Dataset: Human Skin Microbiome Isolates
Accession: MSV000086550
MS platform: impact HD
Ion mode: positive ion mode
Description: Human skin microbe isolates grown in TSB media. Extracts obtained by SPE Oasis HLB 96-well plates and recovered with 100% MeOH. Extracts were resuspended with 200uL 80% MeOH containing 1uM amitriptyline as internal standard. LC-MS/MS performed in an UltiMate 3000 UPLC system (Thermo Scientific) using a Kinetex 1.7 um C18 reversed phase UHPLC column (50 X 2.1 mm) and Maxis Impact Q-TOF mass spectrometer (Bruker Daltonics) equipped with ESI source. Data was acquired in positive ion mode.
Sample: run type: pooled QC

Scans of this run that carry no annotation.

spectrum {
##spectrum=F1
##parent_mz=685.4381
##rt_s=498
Mass | INTENSITY
685.4377 | 100
}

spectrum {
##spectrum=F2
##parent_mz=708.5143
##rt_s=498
Mass | INTENSITY
551.3268 | 100
495.2626 | 99
607.3925 | 93
663.4545 | 51
552.3314 | 45
608.3946 | 38
496.2674 | 32
664.4578 | 24
439.1978 | 20
609.3946 | 8
497.2682 | 7
553.3323 | 6
665.4601 | 5
440.2063 | 5
}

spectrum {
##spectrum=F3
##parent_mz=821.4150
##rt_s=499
Mass | INTENSITY
685.4376 | 100
686.4404 | 50
687.4441 | 13
688.4456 | 2
}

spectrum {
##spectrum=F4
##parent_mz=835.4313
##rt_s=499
Mass | INTENSITY
685.4377 | 100
686.4410 | 56
687.4437 | 13
173.0592 | 3
176.9946 | 2
172.9588 | 2
688.4425 | 2
703.4479 | 1
104.9641 | 1
726.4658 | 1
175.0134 | 1
}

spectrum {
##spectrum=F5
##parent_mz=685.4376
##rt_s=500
Mass | INTENSITY
685.4375 | 100
}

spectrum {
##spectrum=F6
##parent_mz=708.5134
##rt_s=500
Mass | INTENSITY
495.2639 | 100
551.3271 | 97
607.3916 | 92
663.4540 | 51
496.2682 | 38
552.3312 | 37
608.3931 | 33
664.4592 | 29
439.2000 | 16
553.3329 | 9
665.4641 | 6
609.4000 | 6
497.2661 | 6
440.2009 | 6
}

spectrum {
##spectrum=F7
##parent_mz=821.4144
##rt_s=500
Mass | INTENSITY
685.4376 | 100
686.4406 | 53
687.4454 | 12
688.4478 | 2
}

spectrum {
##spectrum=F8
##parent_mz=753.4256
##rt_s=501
Mass | INTENSITY
685.4386 | 100
686.4420 | 46
88.0822 | 12
687.4446 | 10
688.4487 | 2
}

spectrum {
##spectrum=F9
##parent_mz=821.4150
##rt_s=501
Mass | INTENSITY
685.4374 | 100
686.4411 | 51
687.4431 | 11
688.4476 | 2
703.4458 | 1
}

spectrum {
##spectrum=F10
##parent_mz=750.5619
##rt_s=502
Mass | INTENSITY
685.4376 | 100
686.4416 | 31
88.0820 | 13
687.4460 | 5
}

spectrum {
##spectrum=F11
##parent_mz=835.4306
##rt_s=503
Mass | INTENSITY
685.4377 | 100
686.4406 | 50
687.4451 | 10
175.0147 | 2
173.0562 | 2
688.4446 | 1
172.9568 | 1
}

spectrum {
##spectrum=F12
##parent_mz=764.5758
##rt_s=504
Mass | INTENSITY
685.4375 | 100
102.0995 | 95
686.4416 | 36
101.0428 | 20
687.4442 | 6
103.1018 | 5
}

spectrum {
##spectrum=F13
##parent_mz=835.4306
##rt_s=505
Mass | INTENSITY
685.4380 | 100
686.4404 | 47
687.4433 | 10
173.0580 | 2
688.4434 | 2
175.0140 | 1
172.9600 | 1
}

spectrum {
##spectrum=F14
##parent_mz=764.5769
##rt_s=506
Mass | INTENSITY
685.4384 | 100
102.0995 | 68
686.4413 | 34
101.0424 | 18
687.4424 | 6
103.1030 | 5
104.9647 | 2
703.4468 | 1
685.3492 | 1
726.4614 | 1
}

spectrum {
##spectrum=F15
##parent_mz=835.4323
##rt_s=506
Mass | INTENSITY
685.4384 | 100
686.4420 | 50
687.4479 | 11
173.0587 | 3
688.4497 | 2
175.0140 | 2
104.9646 | 1
703.4529 | 1
}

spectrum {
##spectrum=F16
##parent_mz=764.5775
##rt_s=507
Mass | INTENSITY
685.4395 | 100
102.0996 | 84
686.4420 | 26
101.0431 | 14
103.1029 | 7
687.4413 | 5
104.9654 | 2
703.4701 | 1
}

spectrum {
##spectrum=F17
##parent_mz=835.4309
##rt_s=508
Mass | INTENSITY
685.4388 | 100
686.4407 | 51
687.4451 | 11
173.0565 | 3
688.4493 | 2
172.9593 | 2
176.9911 | 1
}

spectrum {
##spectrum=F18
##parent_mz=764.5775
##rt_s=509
Mass | INTENSITY
685.4375 | 100
102.0995 | 92
686.4408 | 37
101.0427 | 19
103.1029 | 6
687.4475 | 5
102.0462 | 2
209.9255 | 1
228.9656 | 1
240.9497 | 1
726.4805 | 1
}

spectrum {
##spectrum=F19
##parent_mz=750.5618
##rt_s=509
Mass | INTENSITY
685.4385 | 100
686.4422 | 33
88.0816 | 10
687.4417 | 6
703.4496 | 1
}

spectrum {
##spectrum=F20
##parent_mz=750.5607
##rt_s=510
Mass | INTENSITY
685.4370 | 100
686.4415 | 25
88.0819 | 13
687.4456 | 6
}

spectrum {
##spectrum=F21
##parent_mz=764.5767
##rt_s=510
Mass | INTENSITY
102.0992 | 100
685.4366 | 77
101.0422 | 24
686.4392 | 22
103.1018 | 7
240.9523 | 3
687.4420 | 3
104.9631 | 2
721.4268 | 2
172.9632 | 2
431.2753 | 2
158.9376 | 1
}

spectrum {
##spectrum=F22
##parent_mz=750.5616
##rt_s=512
Mass | INTENSITY
685.4380 | 100
686.4395 | 35
88.0823 | 16
687.4515 | 5
89.0843 | 3
519.2604 | 2
90.9463 | 2
200.9307 | 1
240.9531 | 1
226.9329 | 1
221.9560 | 1
}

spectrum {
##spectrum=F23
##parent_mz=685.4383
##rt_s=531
Mass | INTENSITY
685.4379 | 100
}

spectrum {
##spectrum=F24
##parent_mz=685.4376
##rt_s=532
Mass | INTENSITY
685.4374 | 100
}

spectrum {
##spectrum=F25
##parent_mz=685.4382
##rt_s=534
Mass | INTENSITY
685.4380 | 100
}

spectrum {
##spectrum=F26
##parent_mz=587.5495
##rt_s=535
Mass | INTENSITY
587.5488 | 100
519.2592 | 58
520.2615 | 24
585.5301 | 20
521.2674 | 6
172.9573 | 3
186.9722 | 2
132.9599 | 2
240.9531 | 2
209.9318 | 2
585.4299 | 2
90.9470 | 2
104.9636 | 2
254.9698 | 1
}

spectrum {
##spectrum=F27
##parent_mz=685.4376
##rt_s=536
Mass | INTENSITY
685.4375 | 100
}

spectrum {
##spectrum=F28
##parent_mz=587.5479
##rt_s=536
Mass | INTENSITY
587.5493 | 100
519.2587 | 62
520.2590 | 21
585.5303 | 12
172.9599 | 5
521.2605 | 5
186.9757 | 3
158.9406 | 3
104.9641 | 3
90.9465 | 3
196.9756 | 2
176.9918 | 2
371.1548 | 2
214.9489 | 2
}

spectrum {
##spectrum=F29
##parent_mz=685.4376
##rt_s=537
Mass | INTENSITY
685.4371 | 100
}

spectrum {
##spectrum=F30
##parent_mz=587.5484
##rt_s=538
Mass | INTENSITY
587.5484 | 100
519.2598 | 64
520.2623 | 17
585.5312 | 11
90.9464 | 3
158.9416 | 3
186.9796 | 3
240.9504 | 3
214.9515 | 3
521.2650 | 3
172.9594 | 3
584.5145 | 2
585.3180 | 2
104.9634 | 2
}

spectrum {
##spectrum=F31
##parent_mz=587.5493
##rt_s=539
Mass | INTENSITY
587.5475 | 100
519.2587 | 71
520.2615 | 23
585.5338 | 15
521.2651 | 4
186.9763 | 3
584.5155 | 3
172.9607 | 3
240.9515 | 3
158.9435 | 3
585.4460 | 2
90.9461 | 2
107.9384 | 2
315.1848 | 2
}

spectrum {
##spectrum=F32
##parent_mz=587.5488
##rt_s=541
Mass | INTENSITY
587.5485 | 100
519.2608 | 74
520.2628 | 19
585.5330 | 13
521.2630 | 4
200.9331 | 3
584.5189 | 2
209.9311 | 2
172.9576 | 2
128.9300 | 2
90.9483 | 1
175.0130 | 1
134.9794 | 1
585.3663 | 1
}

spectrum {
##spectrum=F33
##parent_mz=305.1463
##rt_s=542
Mass | INTENSITY
305.1464 | 100
104.9651 | 13
90.9470 | 12
156.9748 | 5
158.9439 | 4
}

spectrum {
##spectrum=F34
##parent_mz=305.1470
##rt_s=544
Mass | INTENSITY
305.1465 | 100
90.9480 | 15
104.9644 | 13
303.1329 | 5
64.9443 | 4
}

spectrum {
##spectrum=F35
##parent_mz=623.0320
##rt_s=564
Mass | INTENSITY
623.0320 | 100
540.0026 | 93
477.9859 | 41
558.0137 | 34
393.9637 | 25
475.9889 | 21
455.9827 | 16
413.9710 | 16
331.9446 | 13
415.9675 | 13
541.0070 | 11
351.9501 | 8
457.9757 | 6
214.9504 | 6
}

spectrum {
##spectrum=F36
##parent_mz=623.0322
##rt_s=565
Mass | INTENSITY
540.0040 | 100
623.0320 | 99
477.9854 | 41
558.0145 | 32
393.9629 | 24
455.9828 | 24
475.9897 | 23
413.9698 | 16
415.9672 | 14
331.9442 | 13
541.0075 | 11
351.9532 | 11
289.9318 | 10
457.9796 | 7
}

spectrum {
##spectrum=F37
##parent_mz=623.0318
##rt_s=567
Mass | INTENSITY
623.0316 | 100
540.0036 | 99
477.9856 | 42
558.0146 | 36
475.9893 | 28
393.9643 | 26
455.9822 | 19
413.9705 | 17
415.9664 | 16
331.9444 | 15
351.9512 | 12
289.9309 | 10
541.0049 | 10
457.9773 | 8
}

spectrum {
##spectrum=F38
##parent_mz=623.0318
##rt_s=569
Mass | INTENSITY
540.0040 | 100
623.0320 | 98
477.9848 | 42
558.0159 | 28
393.9638 | 25
475.9892 | 24
455.9820 | 20
413.9695 | 17
331.9441 | 16
415.9661 | 12
541.0059 | 10
351.9503 | 10
289.9315 | 7
333.9398 | 6
}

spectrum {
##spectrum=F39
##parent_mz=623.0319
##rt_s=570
Mass | INTENSITY
623.0323 | 100
540.0039 | 99
477.9850 | 39
558.0155 | 33
393.9644 | 29
475.9905 | 25
455.9832 | 18
413.9716 | 17
415.9659 | 15
331.9438 | 14
541.0062 | 11
351.9519 | 10
289.9312 | 7
457.9814 | 7
}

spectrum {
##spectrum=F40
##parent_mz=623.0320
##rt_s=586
Mass | INTENSITY
540.0038 | 100
623.0318 | 96
477.9852 | 40
558.0152 | 31
393.9630 | 26
475.9900 | 24
455.9835 | 21
413.9716 | 15
331.9443 | 14
415.9662 | 14
541.0067 | 10
351.9512 | 10
289.9315 | 8
457.9803 | 6
}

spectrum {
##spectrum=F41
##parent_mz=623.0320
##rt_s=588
Mass | INTENSITY
540.0040 | 100
623.0320 | 93
477.9856 | 40
558.0156 | 31
393.9636 | 26
475.9898 | 25
455.9834 | 22
413.9703 | 16
415.9657 | 15
331.9442 | 13
541.0063 | 11
351.9526 | 10
289.9313 | 8
457.9797 | 7
}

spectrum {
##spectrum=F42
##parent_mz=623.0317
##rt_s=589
Mass | INTENSITY
540.0038 | 100
623.0320 | 98
477.9854 | 38
558.0149 | 32
393.9637 | 24
475.9893 | 23
455.9822 | 21
413.9706 | 15
331.9444 | 14
415.9654 | 13
541.0063 | 10
351.9514 | 9
289.9309 | 8
457.9780 | 6
}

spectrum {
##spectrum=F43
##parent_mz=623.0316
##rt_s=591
Mass | INTENSITY
540.0031 | 100
623.0313 | 97
477.9843 | 40
558.0146 | 36
475.9896 | 28
393.9639 | 27
455.9827 | 22
413.9701 | 18
331.9431 | 16
415.9659 | 16
541.0066 | 12
351.9511 | 10
289.9302 | 9
457.9779 | 8
}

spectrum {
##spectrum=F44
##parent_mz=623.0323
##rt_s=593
Mass | INTENSITY
540.0040 | 100
623.0312 | 92
477.9853 | 39
558.0145 | 34
393.9634 | 26
475.9899 | 24
455.9821 | 21
413.9707 | 17
331.9439 | 15
415.9654 | 14
541.0071 | 12
351.9504 | 10
289.9311 | 8
457.9789 | 7
}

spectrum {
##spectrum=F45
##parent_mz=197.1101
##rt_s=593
Mass | INTENSITY
132.9333 | 100
150.9464 | 69
142.9302 | 37
72.9046 | 34
98.9465 | 24
70.9246 | 21
155.9517 | 16
114.9211 | 12
173.9642 | 10
116.9578 | 10
154.0510 | 9
111.9564 | 9
168.9581 | 9
90.9180 | 9
}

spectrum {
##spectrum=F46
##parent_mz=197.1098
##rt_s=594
Mass | INTENSITY
132.9337 | 100
150.9457 | 68
72.9049 | 37
142.9306 | 32
98.9467 | 29
70.9253 | 20
114.9213 | 16
111.9567 | 15
155.9524 | 15
154.0511 | 12
90.9171 | 10
116.9574 | 8
124.0863 | 8
124.9933 | 7
}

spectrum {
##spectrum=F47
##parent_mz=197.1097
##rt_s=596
Mass | INTENSITY
132.9339 | 100
150.9458 | 69
142.9306 | 39
72.9044 | 26
98.9460 | 20
154.0521 | 20
155.9525 | 16
70.9258 | 15
114.9208 | 14
124.9932 | 11
111.9575 | 10
90.9177 | 8
136.9958 | 8
70.0321 | 7
}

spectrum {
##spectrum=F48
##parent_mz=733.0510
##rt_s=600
Mass | INTENSITY
622.0288 | 100
377.0084 | 52
130.9768 | 41
644.0096 | 39
148.9887 | 30
623.0338 | 13
602.0201 | 12
167.0009 | 9
386.0134 | 7
397.0188 | 7
645.0128 | 7
115.0092 | 6
641.0038 | 4
223.0325 | 3
}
